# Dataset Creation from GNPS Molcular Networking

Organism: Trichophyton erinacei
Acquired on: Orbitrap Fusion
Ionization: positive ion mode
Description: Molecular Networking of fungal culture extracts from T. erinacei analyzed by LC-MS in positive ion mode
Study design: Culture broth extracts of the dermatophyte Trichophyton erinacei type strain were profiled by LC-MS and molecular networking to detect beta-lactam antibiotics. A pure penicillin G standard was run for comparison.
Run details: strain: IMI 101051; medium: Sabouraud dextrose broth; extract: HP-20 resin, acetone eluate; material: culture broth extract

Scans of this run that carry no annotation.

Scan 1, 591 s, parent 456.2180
```
171.0810 : 1387
227.1051 : 477
284.1841 : 1974
285.2701 : 403
286.1161 : 9976
286.9590 : 622
341.1641 : 10000
342.1991 : 1221
374.0421 : 626
399.1071 : 755
428.1330 : 560
438.2270 : 3147
439.1071 : 1002
```

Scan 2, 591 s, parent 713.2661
```
616.1321 : 416
642.2361 : 1788
668.2991 : 410
685.2560 : 1000
686.4471 : 493
695.2490 : 10000
696.2061 : 3689
```

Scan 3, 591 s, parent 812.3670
```
357.8720 : 1146
417.1051 : 1560
541.3671 : 1378
566.0720 : 1088
572.3550 : 949
623.0690 : 1984
624.1841 : 2981
625.1000 : 934
630.8231 : 1302
641.1041 : 1320
665.1671 : 1320
698.1111 : 1610
705.0621 : 973
715.3851 : 1125
716.9011 : 1079
728.6080 : 897
745.2850 : 1760
752.1871 : 1311
758.1170 : 1019
762.5930 : 895
766.2070 : 1453
767.2681 : 1908
775.2451 : 2189
779.3951 : 1779
780.4911 : 1958
783.3701 : 1986
784.2770 : 3628
785.3080 : 1873
788.0780 : 1027
790.8210 : 1059
793.3680 : 5122
794.2900 : 10000
795.2861 : 5352
796.1910 : 1560
797.1421 : 1221
802.3970 : 944
```

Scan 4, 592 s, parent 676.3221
```
318.1840 : 511
347.0630 : 459
359.1161 : 2986
360.1530 : 657
412.1121 : 400
431.0791 : 1156
460.3551 : 1671
470.1271 : 438
488.1260 : 2705
489.1271 : 697
506.1641 : 1835
507.4011 : 848
531.2850 : 2130
541.1500 : 1417
559.2330 : 10000
560.3221 : 2017
577.1401 : 854
578.2441 : 413
630.1950 : 495
658.3981 : 1641
659.2911 : 1174
```

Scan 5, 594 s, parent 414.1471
```
169.1161 : 1240
244.1341 : 9150
244.9611 : 779
268.1190 : 486
301.2041 : 654
311.1011 : 1539
339.1951 : 10000
340.1651 : 956
396.2440 : 609
```

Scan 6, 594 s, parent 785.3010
```
316.1070 : 688
339.1581 : 1869
421.9860 : 740
445.2030 : 589
451.4091 : 768
452.2941 : 572
458.1490 : 875
459.1380 : 460
468.2520 : 604
484.2160 : 542
486.2010 : 2209
487.1261 : 668
503.2170 : 473
504.2060 : 845
569.2711 : 950
570.2551 : 803
581.1461 : 469
597.2360 : 1503
615.3101 : 6196
616.2320 : 1173
620.2870 : 603
639.3101 : 514
654.2271 : 1075
665.2320 : 834
672.3151 : 1300
710.2581 : 1952
739.5161 : 542
740.3040 : 460
749.3310 : 449
750.2991 : 820
757.3181 : 9790
758.3260 : 4980
767.2980 : 10000
768.2060 : 4482
769.1241 : 451
```

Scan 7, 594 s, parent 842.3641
```
316.0600 : 530
414.0810 : 3452
507.2000 : 1008
528.1411 : 1095
559.1990 : 667
567.2670 : 532
571.2080 : 477
599.3091 : 10000
600.2640 : 912
616.7010 : 522
655.9880 : 493
669.0550 : 825
674.2430 : 547
677.4990 : 735
683.4191 : 831
708.5750 : 577
729.3350 : 600
731.2330 : 583
731.8410 : 894
751.2930 : 511
755.8050 : 929
760.9180 : 545
767.2790 : 1779
768.1971 : 981
787.1661 : 479
797.1821 : 1065
798.2831 : 981
808.9341 : 1257
810.1960 : 699
813.4700 : 534
814.4230 : 1328
815.3930 : 743
823.2701 : 2306
824.3760 : 1781
825.3190 : 2632
834.3240 : 511
```

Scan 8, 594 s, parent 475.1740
```
312.1551 : 641
429.1920 : 10000
430.2201 : 2239
447.1920 : 1523
457.1731 : 3499
```

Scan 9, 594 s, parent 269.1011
```
182.1081 : 10000
223.1301 : 5854
251.1251 : 1714
```

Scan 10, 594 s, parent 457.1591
```
136.0621 : 1670
205.1441 : 1493
428.2411 : 474
429.1761 : 10000
430.1100 : 1076
```

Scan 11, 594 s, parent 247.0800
```
167.0281 : 3027
185.0590 : 680
195.0460 : 602
205.2121 : 1050
206.1610 : 459
219.1430 : 10000
220.1381 : 5215
221.1160 : 497
228.9140 : 558
230.1181 : 659
```

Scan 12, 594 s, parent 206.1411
```
108.0600 : 3328
112.0820 : 3811
137.1500 : 8623
177.1200 : 6636
179.1440 : 8140
188.0850 : 4480
189.0191 : 10000
200.9900 : 3022
202.1150 : 6499
```

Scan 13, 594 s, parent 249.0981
```
104.0291 : 432
109.0181 : 598
167.0881 : 2346
167.9911 : 1630
192.1260 : 997
193.1481 : 3552
194.1450 : 421
195.1651 : 1000
204.0220 : 656
205.0010 : 617
206.0351 : 2964
207.2071 : 3230
219.0930 : 1110
220.0710 : 7368
221.0931 : 10000
222.0831 : 3577
223.2000 : 488
230.1481 : 3489
231.0901 : 965
234.0180 : 1006
245.0750 : 707
247.0991 : 4526
```

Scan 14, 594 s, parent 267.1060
```
206.9281 : 505
220.0870 : 516
221.2241 : 1003
223.0231 : 2417
224.0280 : 547
239.1871 : 656
248.1310 : 515
249.1301 : 10000
250.0481 : 2209
251.0550 : 807
```

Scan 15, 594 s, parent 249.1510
```
204.1831 : 1108
205.0610 : 676
206.0621 : 1318
207.2551 : 515
219.1441 : 713
220.0881 : 5000
221.1350 : 10000
222.1491 : 4275
222.9320 : 471
231.0531 : 2937
232.1470 : 1458
234.0240 : 3325
235.0531 : 705
247.0560 : 710
```

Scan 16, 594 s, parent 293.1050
```
164.0260 : 643
221.0830 : 603
222.0571 : 616
234.0631 : 2284
244.0251 : 465
246.1310 : 605
247.1001 : 4131
248.1101 : 10000
249.0991 : 7656
249.9811 : 1692
264.0750 : 875
265.0991 : 3301
266.0710 : 511
274.1670 : 1741
275.1161 : 3110
276.0831 : 1655
```

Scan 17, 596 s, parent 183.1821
```
127.1271 : 2217
138.1241 : 10000
139.1521 : 460
155.1251 : 8228
156.0860 : 501
```

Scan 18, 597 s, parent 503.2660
```
175.0550 : 849
177.1041 : 9194
219.1511 : 681
221.1291 : 4875
243.1251 : 469
265.0771 : 5420
267.1391 : 704
283.2631 : 1498
309.2310 : 4880
327.1721 : 1780
344.1471 : 534
353.1671 : 4172
371.1240 : 2157
397.2001 : 2742
415.2471 : 6284
431.1611 : 544
441.2700 : 853
457.2180 : 539
458.1860 : 467
459.2371 : 10000
460.2031 : 762
467.2830 : 965
473.1270 : 861
474.1960 : 732
475.1690 : 475
484.2921 : 1874
485.2141 : 5117
486.1730 : 693
```

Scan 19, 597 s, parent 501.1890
```
243.0651 : 1353
244.1211 : 614
245.0591 : 1001
262.0211 : 750
316.2061 : 907
317.1141 : 1194
338.1150 : 684
344.0621 : 676
355.1200 : 781
355.9130 : 719
367.0740 : 942
368.9431 : 1214
370.1940 : 1427
385.0601 : 2322
402.0530 : 677
410.1130 : 1516
411.0251 : 621
416.0010 : 586
419.0630 : 652
430.1811 : 1622
431.0021 : 966
439.1090 : 1089
443.1430 : 714
455.9871 : 4048
457.1341 : 1914
464.2160 : 1718
470.0141 : 1329
472.1230 : 3911
473.2361 : 1886
474.1480 : 4016
478.3841 : 1825
482.1371 : 7305
483.1041 : 10000
484.1601 : 5044
485.0521 : 1370
494.0351 : 934
```

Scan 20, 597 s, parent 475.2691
```
209.1570 : 568
211.0650 : 501
219.1070 : 577
234.1460 : 542
263.9940 : 2374
265.0020 : 882
265.8100 : 488
302.0600 : 677
305.8390 : 766
307.1660 : 1137
309.0870 : 471
311.1410 : 477
313.1240 : 504
327.9531 : 872
333.0940 : 1824
334.0340 : 1484
346.1831 : 692
360.9870 : 545
362.1001 : 503
383.1240 : 703
387.3621 : 438
389.2190 : 1406
391.0690 : 409
402.6530 : 411
404.2101 : 2771
417.2360 : 461
419.2970 : 464
430.2270 : 1560
431.1230 : 449
432.9920 : 1058
447.1060 : 1218
448.2290 : 1366
457.2350 : 10000
458.1861 : 5005
460.8551 : 1228
461.5180 : 840
```

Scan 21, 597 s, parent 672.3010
```
318.1871 : 703
403.2570 : 400
431.1421 : 673
457.3340 : 1036
474.2991 : 434
515.1320 : 479
544.2501 : 3035
545.1371 : 708
559.2441 : 3774
560.2311 : 775
570.2690 : 776
599.4001 : 696
601.3000 : 1733
602.3251 : 446
627.2830 : 1366
628.2491 : 828
644.3181 : 10000
645.1860 : 3098
654.2581 : 9531
655.2510 : 1848
```

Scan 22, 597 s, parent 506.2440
```
261.0380 : 458
318.1741 : 4626
403.1980 : 4751
404.2610 : 576
431.1631 : 10000
432.1200 : 2778
```

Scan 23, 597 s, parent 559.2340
```
188.0711 : 554
431.1841 : 887
446.2371 : 1965
447.1070 : 442
488.1500 : 483
514.1891 : 1726
515.2241 : 530
531.2200 : 10000
532.1921 : 1969
541.1990 : 2634
542.2080 : 850
```

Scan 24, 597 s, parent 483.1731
```
393.2060 : 528
394.1971 : 569
411.1131 : 519
416.2010 : 1711
417.1781 : 1658
418.1631 : 518
422.1110 : 496
423.0661 : 1434
424.2610 : 776
435.1720 : 10000
436.0970 : 1708
437.0680 : 402
441.1850 : 1064
446.1880 : 441
447.2561 : 822
448.1511 : 645
454.2010 : 404
455.1880 : 876
464.2151 : 1685
465.1641 : 3379
466.2301 : 1748
```

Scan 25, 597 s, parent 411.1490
```
237.0800 : 1749
254.0681 : 1473
255.0070 : 478
306.0720 : 444
307.1480 : 538
333.0211 : 707
350.3730 : 950
351.1671 : 10000
352.1641 : 3020
366.0291 : 512
393.2121 : 4753
394.1610 : 8325
395.1551 : 2383
```

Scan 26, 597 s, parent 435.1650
```
261.0721 : 1930
278.1561 : 1245
279.1451 : 2776
280.0370 : 463
303.1481 : 457
373.0381 : 490
374.1731 : 1426
375.1271 : 10000
376.1470 : 3367
399.0930 : 1395
401.0030 : 565
417.2010 : 7070
418.1091 : 8369
418.9790 : 1710
```

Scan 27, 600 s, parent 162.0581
```
120.0791 : 10000
121.0641 : 417
134.0761 : 3184
144.0661 : 1148
```

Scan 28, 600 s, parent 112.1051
```
54.8930 : 952
67.0571 : 1399
68.9981 : 3406
69.9300 : 2489
84.0740 : 4077
94.0771 : 10000
95.1160 : 8643
```

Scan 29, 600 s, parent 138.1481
```
93.1161 : 646
95.0881 : 1287
96.0311 : 5781
97.1181 : 454
110.1301 : 10000
111.0351 : 707
121.0851 : 1092
```

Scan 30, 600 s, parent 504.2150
```
294.1441 : 489
300.1790 : 430
318.1520 : 864
334.1521 : 3040
339.1790 : 2078
401.1691 : 406
429.0680 : 698
458.2531 : 751
476.1681 : 3765
486.2241 : 10000
487.1410 : 645
```
